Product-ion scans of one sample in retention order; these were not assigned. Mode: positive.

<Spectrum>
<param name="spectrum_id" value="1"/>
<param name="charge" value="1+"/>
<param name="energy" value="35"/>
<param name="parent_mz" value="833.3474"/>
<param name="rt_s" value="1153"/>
<mz>245.260 287.127 299.205 308.131 323.190 332.316 399.314 428.115 447.118 487.086 495.110 511.304 517.067 546.110 554.463 599.100 606.252 627.501 654.057 655.178 688.835 701.074 702.410 724.962 759.559 780.371 787.281 789.138 794.003 801.124 803.051 810.081 810.957 813.870 814.890 822.414</mz>
<intensity>6 9 11 4 14 27 11 7 21 6 7 11 18 4 8 7 10 9 7 9 12 7 21 25 34 14 24 6 56 19 12 23 44 15 100 39</intensity>
</Spectrum>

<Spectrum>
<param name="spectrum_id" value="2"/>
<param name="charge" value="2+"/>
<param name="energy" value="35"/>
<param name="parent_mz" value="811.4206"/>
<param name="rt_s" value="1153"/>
<mz>439.080 456.274 666.117 680.112 681.004 722.655 723.492 728.021 736.282 737.039 737.961 788.200 789.134 792.823 793.589 794.282 801.760 994.450 1065.444 1066.534 1164.531 1165.524 1166.619 1221.580 1222.574</mz>
<intensity>5 5 19 80 15 18 4 7 95 100 6 30 8 7 9 4 10 5 12 8 23 20 5 6 8</intensity>
</Spectrum>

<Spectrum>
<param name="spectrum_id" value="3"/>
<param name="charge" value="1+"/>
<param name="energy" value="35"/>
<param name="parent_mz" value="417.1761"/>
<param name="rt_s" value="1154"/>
<mz>128.928 148.180 204.916 227.088 240.173 299.069 304.052 309.115 313.859 315.041 327.073 329.057 334.818 336.896 344.050 345.286 346.775 357.073 365.654 366.898 369.177 371.254 376.092 377.167 381.728 382.785 384.104 385.852 387.128 389.269 396.368 398.152 399.186 400.917 402.211 403.019</mz>
<intensity>12 22 25 11 15 15 20 19 7 23 24 38 67 10 14 8 8 44 8 8 74 100 66 15 11 13 16 67 40 16 15 18 61 34 19 60</intensity>
</Spectrum>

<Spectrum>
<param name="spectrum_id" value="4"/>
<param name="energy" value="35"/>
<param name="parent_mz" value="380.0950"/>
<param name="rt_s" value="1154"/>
<mz>208.958 234.000 251.017 305.119 311.876</mz>
<intensity>10 4 69 8 100</intensity>
</Spectrum>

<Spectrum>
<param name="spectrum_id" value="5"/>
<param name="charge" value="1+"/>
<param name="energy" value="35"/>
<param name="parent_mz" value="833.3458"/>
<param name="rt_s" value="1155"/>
<mz>282.105 284.968 309.300 325.254 380.453 417.161 427.337 429.221 445.133 447.157 489.292 542.146 564.817 605.425 653.290 660.604 668.144 670.873 671.541 687.189 695.281 729.667 741.945 751.457 767.412 782.970 789.340 792.676 796.939 810.393 815.160 816.272 816.880 817.705 821.872 824.528</mz>
<intensity>12 16 11 11 15 27 19 10 15 87 10 15 28 18 13 18 11 10 15 11 20 34 66 22 30 35 13 16 37 21 100 13 19 30 50 16</intensity>
</Spectrum>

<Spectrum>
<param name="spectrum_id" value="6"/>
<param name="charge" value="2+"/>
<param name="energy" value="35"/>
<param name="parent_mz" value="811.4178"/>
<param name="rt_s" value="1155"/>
<mz>666.153 666.962 680.032 681.004 722.632 723.463 727.759 736.586 737.485 787.807 788.419 789.043 793.653 802.014 1065.553 1164.575 1165.538 1221.574 1222.525</mz>
<intensity>18 4 50 13 11 4 6 100 20 8 10 5 8 6 7 16 13 8 5</intensity>
</Spectrum>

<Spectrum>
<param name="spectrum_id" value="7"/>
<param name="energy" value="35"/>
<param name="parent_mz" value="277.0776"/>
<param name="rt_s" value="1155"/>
<mz>114.150 123.134 153.072 156.021 161.211 170.837 175.188 180.971 187.199 189.116 198.155 198.981 202.860 204.764 207.154 209.076 211.001 217.025 221.052 230.965 232.950 235.191 236.123 240.135 240.988 244.962 247.023 248.300 249.284 253.898 258.024 259.119 260.147 261.145 262.039 262.761</mz>
<intensity>5 4 6 7 5 5 51 15 41 6 5 31 9 15 30 19 36 59 20 48 56 100 16 12 6 13 14 5 21 18 5 90 42 78 20 13</intensity>
</Spectrum>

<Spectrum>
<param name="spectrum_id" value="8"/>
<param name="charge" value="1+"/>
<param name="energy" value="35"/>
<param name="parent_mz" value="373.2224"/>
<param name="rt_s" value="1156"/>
<mz>137.176 193.168 211.213 217.150 235.030 252.985 295.213 319.177 337.185 355.111</mz>
<intensity>7 100 73 11 26 23 14 20 70 49</intensity>
</Spectrum>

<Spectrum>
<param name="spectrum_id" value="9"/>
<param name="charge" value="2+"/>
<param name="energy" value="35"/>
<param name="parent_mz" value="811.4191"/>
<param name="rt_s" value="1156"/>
<mz>665.810 666.496 680.084 681.006 722.653 727.648 736.607 737.656 788.155 793.176 794.090 801.743 1065.469 1066.489 1164.551 1165.581 1221.519 1222.565</mz>
<intensity>5 7 52 8 13 4 100 15 17 7 4 4 7 5 16 11 7 4</intensity>
</Spectrum>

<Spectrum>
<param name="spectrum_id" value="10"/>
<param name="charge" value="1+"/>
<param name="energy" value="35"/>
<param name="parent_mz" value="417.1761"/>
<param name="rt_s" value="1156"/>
<mz>126.966 133.034 152.967 170.000 171.146 173.209 178.102 195.127 217.208 243.284 255.129 267.094 270.059 273.195 288.146 296.908 302.259 314.829 329.091 330.010 342.232 344.120 347.889 355.305 356.835 359.357 364.250 371.046 376.010 377.176 380.284 384.176 385.035 389.214 398.205 399.085</mz>
<intensity>8 7 6 8 11 13 8 14 7 5 40 13 7 6 9 6 18 6 26 13 12 24 11 15 5 16 9 22 13 10 12 7 26 8 48 100</intensity>
</Spectrum>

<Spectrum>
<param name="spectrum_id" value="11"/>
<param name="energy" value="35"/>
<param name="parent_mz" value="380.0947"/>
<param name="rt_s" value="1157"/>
<mz>208.982 251.045 305.147 311.921</mz>
<intensity>8 68 8 100</intensity>
</Spectrum>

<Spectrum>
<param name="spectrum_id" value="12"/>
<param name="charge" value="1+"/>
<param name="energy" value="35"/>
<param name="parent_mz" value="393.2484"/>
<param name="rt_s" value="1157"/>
<mz>195.142 213.065 259.122 346.702 351.875 357.121 371.867 374.975 376.080 377.097 383.899</mz>
<intensity>7 32 6 5 5 6 9 100 4 6 14</intensity>
</Spectrum>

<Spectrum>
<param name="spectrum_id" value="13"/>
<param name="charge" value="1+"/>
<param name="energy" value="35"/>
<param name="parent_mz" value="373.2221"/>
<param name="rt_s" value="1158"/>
<mz>109.116 193.138 211.131 217.164 234.973 253.134 295.233 319.245 337.230 355.096</mz>
<intensity>33 100 57 9 23 22 13 21 70 44</intensity>
</Spectrum>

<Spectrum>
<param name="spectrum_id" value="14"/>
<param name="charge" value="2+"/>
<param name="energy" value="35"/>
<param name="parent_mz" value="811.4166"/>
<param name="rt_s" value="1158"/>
<mz>666.067 680.101 681.103 722.658 736.553 737.522 788.097 789.061 793.239 801.680 994.455 1065.448 1066.539 1164.535 1165.641 1221.619 1222.591</mz>
<intensity>14 55 10 12 100 21 19 5 9 6 5 8 5 18 10 7 6</intensity>
</Spectrum>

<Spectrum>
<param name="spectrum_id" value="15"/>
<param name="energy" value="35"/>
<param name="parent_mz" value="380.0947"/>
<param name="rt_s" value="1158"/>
<mz>209.020 250.982 305.031 311.884</mz>
<intensity>7 56 7 100</intensity>
</Spectrum>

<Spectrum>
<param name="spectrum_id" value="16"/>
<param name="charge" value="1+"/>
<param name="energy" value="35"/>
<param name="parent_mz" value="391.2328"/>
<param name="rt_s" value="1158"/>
<mz>149.018 167.102 193.145 196.020 205.253 229.170 251.270 252.940 262.055 279.150 285.057 289.090 298.357 301.131 305.338 307.956 310.141 332.878 334.803 337.311 342.133 345.118 347.159 350.072 355.102 358.000 359.280 362.928 373.060 374.177 376.230 382.162</mz>
<intensity>100 26 5 4 4 36 4 4 4 18 10 4 7 5 6 4 7 5 12 6 8 20 8 19 21 8 4 4 82 5 7 7</intensity>
</Spectrum>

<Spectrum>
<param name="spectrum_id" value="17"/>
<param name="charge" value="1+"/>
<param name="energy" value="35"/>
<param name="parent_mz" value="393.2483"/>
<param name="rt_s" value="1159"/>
<mz>149.135 213.111 231.080 303.214 311.035 321.157 337.079 347.112 349.058 352.064 357.124 363.279 374.980 375.951 380.786 384.068</mz>
<intensity>5 33 8 6 4 6 4 11 6 8 4 5 100 8 6 5</intensity>
</Spectrum>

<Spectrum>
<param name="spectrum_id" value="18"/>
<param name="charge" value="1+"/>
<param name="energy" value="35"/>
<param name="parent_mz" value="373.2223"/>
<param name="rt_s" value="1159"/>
<mz>137.175 155.114 193.145 211.178 217.133 235.176 253.151 295.209 319.209 337.137 355.125</mz>
<intensity>9 5 100 70 9 22 24 12 20 72 54</intensity>
</Spectrum>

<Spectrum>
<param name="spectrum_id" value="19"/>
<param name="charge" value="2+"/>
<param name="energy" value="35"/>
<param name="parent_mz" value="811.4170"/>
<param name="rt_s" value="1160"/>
<mz>666.056 680.106 681.024 722.610 727.726 736.618 737.508 787.830 788.742 793.440 802.165 1065.496 1164.524 1165.573 1221.562 1222.555</mz>
<intensity>14 49 10 11 6 100 20 11 16 8 5 8 17 12 8 4</intensity>
</Spectrum>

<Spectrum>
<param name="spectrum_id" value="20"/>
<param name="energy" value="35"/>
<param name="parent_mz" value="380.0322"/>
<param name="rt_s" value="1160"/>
<mz>208.943 251.108 305.042 311.013 311.980</mz>
<intensity>5 45 4 11 100</intensity>
</Spectrum>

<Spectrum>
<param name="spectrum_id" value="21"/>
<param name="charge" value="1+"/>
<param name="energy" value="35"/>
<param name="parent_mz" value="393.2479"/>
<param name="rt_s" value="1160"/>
<mz>213.120 230.972 249.158 321.263 346.979 351.958 356.778 374.989 376.086</mz>
<intensity>22 7 5 4 14 10 5 100 7</intensity>
</Spectrum>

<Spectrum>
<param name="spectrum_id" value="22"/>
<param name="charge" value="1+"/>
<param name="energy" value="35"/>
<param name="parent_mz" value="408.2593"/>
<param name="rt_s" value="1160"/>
<mz>185.152 197.877 216.185 229.147 230.265 230.895 269.158 280.262 287.211 292.724 295.014 298.022 307.343 311.249 323.195 334.078 334.965 338.089 350.297 360.747 361.912 363.039 364.234 365.216 367.041 368.192 375.108 378.762 380.183 385.128 389.984 391.149 392.709 393.315 396.839 398.855</mz>
<intensity>29 13 48 13 27 12 21 14 40 15 22 7 7 25 13 79 19 25 20 18 40 39 23 34 10 12 14 15 22 19 100 42 37 18 20 48</intensity>
</Spectrum>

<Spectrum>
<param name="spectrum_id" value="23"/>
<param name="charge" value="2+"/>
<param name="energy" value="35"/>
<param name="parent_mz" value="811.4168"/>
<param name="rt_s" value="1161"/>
<mz>666.068 679.849 680.551 722.648 736.592 737.453 788.145 789.026 793.205 802.096 994.474 1065.447 1164.511 1165.559 1221.591 1222.574</mz>
<intensity>12 28 25 12 100 15 18 4 7 5 5 6 18 10 6 4</intensity>
</Spectrum>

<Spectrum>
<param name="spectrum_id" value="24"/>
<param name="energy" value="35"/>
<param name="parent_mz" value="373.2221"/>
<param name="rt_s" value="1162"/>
<mz>109.132 132.123 193.215 211.247 215.143 215.988 217.237 225.077 235.128 252.290 253.124 271.291 295.163 313.157 319.216 327.192 329.322 337.167 355.118 356.988 357.905 363.763</mz>
<intensity>43 5 60 51 8 5 4 5 22 6 21 5 12 13 19 10 11 76 100 69 6 8</intensity>
</Spectrum>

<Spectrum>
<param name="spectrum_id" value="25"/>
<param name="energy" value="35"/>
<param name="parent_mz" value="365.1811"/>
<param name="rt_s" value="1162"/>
<mz>146.106 171.028 182.059 203.022 230.960 232.848 243.240 247.075 249.053 262.992 265.034 266.228 275.127 287.217 289.153 291.161 293.252 296.134 298.999 302.306 303.141 304.211 305.051 308.852 318.940 323.088 329.077 333.239 336.732 342.765 347.042 348.096 349.115 349.868 350.862 356.199</mz>
<intensity>9 14 5 69 7 8 6 5 19 41 6 6 37 11 23 22 6 8 19 7 5 6 16 16 33 12 38 19 11 6 100 23 12 25 30 17</intensity>
</Spectrum>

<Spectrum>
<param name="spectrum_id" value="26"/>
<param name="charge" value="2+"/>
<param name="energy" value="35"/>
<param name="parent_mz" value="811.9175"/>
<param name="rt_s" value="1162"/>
<mz>666.196 667.080 680.246 681.032 722.817 723.572 736.763 737.489 788.391 789.179 793.702 794.577 802.167 1065.438 1066.500 1164.569 1165.518 1166.534 1222.548</mz>
<intensity>13 5 48 20 14 5 100 40 15 13 9 5 8 5 8 8 20 7 9</intensity>
</Spectrum>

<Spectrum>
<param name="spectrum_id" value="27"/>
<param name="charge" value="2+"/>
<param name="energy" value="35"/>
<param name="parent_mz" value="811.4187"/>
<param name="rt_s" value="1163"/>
<mz>666.078 680.086 681.087 722.621 723.506 736.578 737.458 788.082 789.103 793.320 801.716 1065.437 1066.438 1164.548 1165.554 1221.527 1222.553</mz>
<intensity>12 54 6 13 4 100 16 16 6 11 6 6 4 18 11 4 4</intensity>
</Spectrum>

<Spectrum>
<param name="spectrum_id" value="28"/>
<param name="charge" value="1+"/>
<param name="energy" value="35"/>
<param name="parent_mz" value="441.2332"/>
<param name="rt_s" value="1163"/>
<mz>174.051 279.201 309.289 357.097 359.276 361.110 367.221 368.077 368.895 379.213 381.146 394.830 397.034 398.656 405.044 412.916 422.973 424.266 425.066 426.855</mz>
<intensity>6 5 5 4 4 4 11 6 10 6 6 22 75 7 17 9 100 5 20 11</intensity>
</Spectrum>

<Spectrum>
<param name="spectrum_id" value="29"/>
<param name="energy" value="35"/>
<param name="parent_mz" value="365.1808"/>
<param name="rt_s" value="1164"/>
<mz>171.966 184.949 187.017 203.152 219.078 220.847 232.958 251.099 253.106 263.075 274.995 284.779 287.069 289.212 291.031 291.906 299.069 303.192 305.007 308.297 309.074 319.111 321.009 322.749 323.982 328.862 335.213 337.152 347.188 348.254 349.276 350.143 351.047 355.651 356.812</mz>
<intensity>4 6 5 30 6 15 4 4 6 44 20 9 6 9 19 6 19 5 21 8 5 21 10 7 13 35 7 19 100 16 18 16 58 10 9</intensity>
</Spectrum>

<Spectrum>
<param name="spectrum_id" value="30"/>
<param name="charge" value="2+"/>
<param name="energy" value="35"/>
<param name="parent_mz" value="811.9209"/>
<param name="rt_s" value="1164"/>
<mz>666.202 667.073 680.250 681.019 722.847 723.596 736.834 737.563 788.361 789.043 793.661 802.154 1066.521 1164.486 1165.512 1166.532 1222.571</mz>
<intensity>10 6 43 18 10 5 100 31 13 11 10 8 7 6 16 6 8</intensity>
</Spectrum>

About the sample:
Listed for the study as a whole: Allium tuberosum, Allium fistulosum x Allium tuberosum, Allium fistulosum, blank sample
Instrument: LTQ-FT (Thermo Fisher Scientific)
Run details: cultivar: Kinumidori; tissue: leaf; organism: Allium tuberosum
Data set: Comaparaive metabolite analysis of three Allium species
